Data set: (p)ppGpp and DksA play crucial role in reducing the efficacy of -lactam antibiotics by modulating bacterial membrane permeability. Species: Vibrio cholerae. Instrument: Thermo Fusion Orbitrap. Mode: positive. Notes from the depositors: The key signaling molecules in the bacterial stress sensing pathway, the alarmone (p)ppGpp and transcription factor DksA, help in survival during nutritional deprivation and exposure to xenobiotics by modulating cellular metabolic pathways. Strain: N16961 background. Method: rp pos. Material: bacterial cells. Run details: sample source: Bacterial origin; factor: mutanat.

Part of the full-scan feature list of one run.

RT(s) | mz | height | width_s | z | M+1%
89 | 289.2374 | 3.4e3 | 12 | - | -
89 | 145.0347 | 3.1e3 | 37 | - | -
91 | 183.1015 | 9.2e3 | 27 | - | -
91 | 223.1603 | 5.8e3 | 30 | - | -
91 | 197.1173 | 3.2e3 | 11 | - | -
93 | 179.1066 | 6.3e3 | 25 | - | -
93 | 118.0945 | 3.9e3 | 46 | - | -
95 | 237.1843 | 4.4e3 | 51 | - | -
95 | 115.0503 | 3.7e3 | 12 | - | -
95 | 95.0605 | 3.4e3 | 16 | - | -
95 | 265.1800 | 2.9e3 | 11 | - | -
95 | 163.0754 | 2.9e3 | 19 | - | -
96 | 266.9780 | 4.3e3 | 43 | - | -
96 | 250.1883 | 4.3e3 | 19 | - | -
96 | 155.1342 | 3.7e3 | 14 | - | -
96 | 207.1592 | 2.8e3 | 16 | - | -
98 | 103.0391 | 5.4e3 | 69 | - | -
98 | 120.0198 | 4.8e3 | 16 | - | -
98 | 104.0788 | 4.5e3 | 14 | - | -
98 | 359.3157 | 4.4e3 | 39 | - | -
100 | 206.1984 | 3.3e3 | 44 | - | -
100 | 116.0166 | 2.7e3 | 12 | - | -
102 | 237.1839 | 5.3e3 | 53 | - | -
102 | 146.9740 | 4.7e3 | 27 | - | -
102 | 112.0839 | 4.0e3 | 21 | - | -
102 | 284.9286 | 3.7e3 | 21 | - | -
102 | 122.0894 | 3.2e3 | 16 | - | -
104 | 115.0389 | 6.9e3 | 37 | - | -
104 | 241.2048 | 5.2e3 | 87 | - | -
104 | 301.0586 | 4.7e3 | 74 | - | -
104 | 81.0449 | 4.5e3 | 62 | - | -
104 | 104.0707 | 3.3e3 | 25 | - | -
105 | 167.1067 | 1.3e4 | 39 | - | -
105 | 392.2878 | 4.8e3 | 83 | - | -
105 | 173.0808 | 3.7e3 | 9 | - | -
105 | 241.9540 | 3.2e3 | 16 | - | -
105 | 251.2007 | 3.1e3 | 44 | - | -
105 | 146.1258 | 2.8e3 | 18 | - | -
107 | 152.0165 | 4.4e3 | 35 | - | -
107 | 161.1173 | 4.2e3 | 48 | - | -
107 | 272.2665 | 4.1e3 | 55 | - | -
107 | 95.0493 | 3.9e3 | 28 | - | -
107 | 143.0816 | 3.7e3 | 27 | - | -
107 | 175.0966 | 3.1e3 | 16 | - | -
107 | 253.1800 | 3.1e3 | 23 | - | -
109 | 205.1224 | 4.0e3 | 55 | - | -
109 | 316.1332 | 3.9e3 | 25 | - | -
109 | 320.2879 | 3.7e3 | 16 | - | -
111 | 241.1799 | 5.3e3 | 35 | - | -
111 | 100.0758 | 4.2e3 | 62 | - | -
112 | 374.1032 | 8.3e3 | 108 | - | -
112 | 225.1484 | 4.7e3 | 25 | - | -
112 | 229.1431 | 4.6e3 | 14 | - | -
112 | 153.0542 | 4.1e3 | 28 | - | -
112 | 136.0757 | 3.7e3 | 87 | - | -
112 | 101.0235 | 3.3e3 | 21 | - | -
112 | 206.0668 | 3.2e3 | 21 | - | -
114 | 141.0910 | 1.3e4 | 30 | - | -
114 | 151.0088 | 4.8e3 | 34 | - | -
114 | 211.1329 | 4.7e3 | 55 | - | -
114 | 130.1309 | 4.6e3 | 27 | - | -
114 | 141.0547 | 3.4e3 | 11 | - | -
116 | 130.9652 | 1.6e4 | 9 | - | -
116 | 177.0071 | 3.9e3 | 11 | - | -
116 | 144.1101 | 3.9e3 | 44 | - | -
116 | 176.9707 | 3.4e3 | 19 | - | -
116 | 243.1955 | 3.4e3 | 39 | - | -
118 | 449.1217 | 6.1e3 | 27 | - | -
118 | 594.1582 | 5.0e3 | 64 | - | -
118 | 118.0945 | 4.4e3 | 27 | - | -
118 | 195.9665 | 4.1e3 | 14 | - | -
118 | 158.0029 | 3.6e3 | 23 | - | -
118 | 151.9746 | 3.4e3 | 34 | - | -
119 | 442.3011 | 5.7e3 | 89 | - | -
119 | 163.0754 | 5.0e3 | 16 | - | -
119 | 286.2823 | 4.7e3 | 44 | - | -
119 | 203.1067 | 4.6e3 | 78 | - | -
119 | 236.1727 | 4.0e3 | 51 | - | -
119 | 477.1465 | 3.9e3 | 34 | - | -
119 | 159.1129 | 3.4e3 | 28 | - | -
119 | 252.1887 | 3.2e3 | 25 | - | -
119 | 106.0042 | 3.2e3 | 27 | - | -
119 | 428.3818 | 3.0e3 | 16 | - | -
121 | 213.9227 | 4.7e3 | 89 | - | -
121 | 80.9480 | 4.5e3 | 18 | - | -
121 | 197.1173 | 4.0e3 | 12 | - | -
121 | 153.0339 | 4.0e3 | 25 | - | -
121 | 617.1956 | 2.8e3 | 11 | - | -
123 | 183.1015 | 9.3e3 | 16 | - | -
123 | 223.1603 | 5.5e3 | 35 | - | -
123 | 219.2108 | 4.3e3 | 23 | - | -
123 | 167.0683 | 3.8e3 | 18 | - | -
123 | 465.1278 | 3.3e3 | 23 | - | -
125 | 179.1795 | 4.0e3 | 34 | - | -
125 | 160.0969 | 3.9e3 | 16 | - | -
127 | 131.1068 | 5.3e3 | 117 | - | -
127 | 404.1272 | 3.7e3 | 18 | - | -
128 | 115.0390 | 8.3e3 | 12 | - | -
128 | 187.0965 | 4.7e3 | 66 | - | -
128 | 116.0166 | 3.5e3 | 18 | - | -
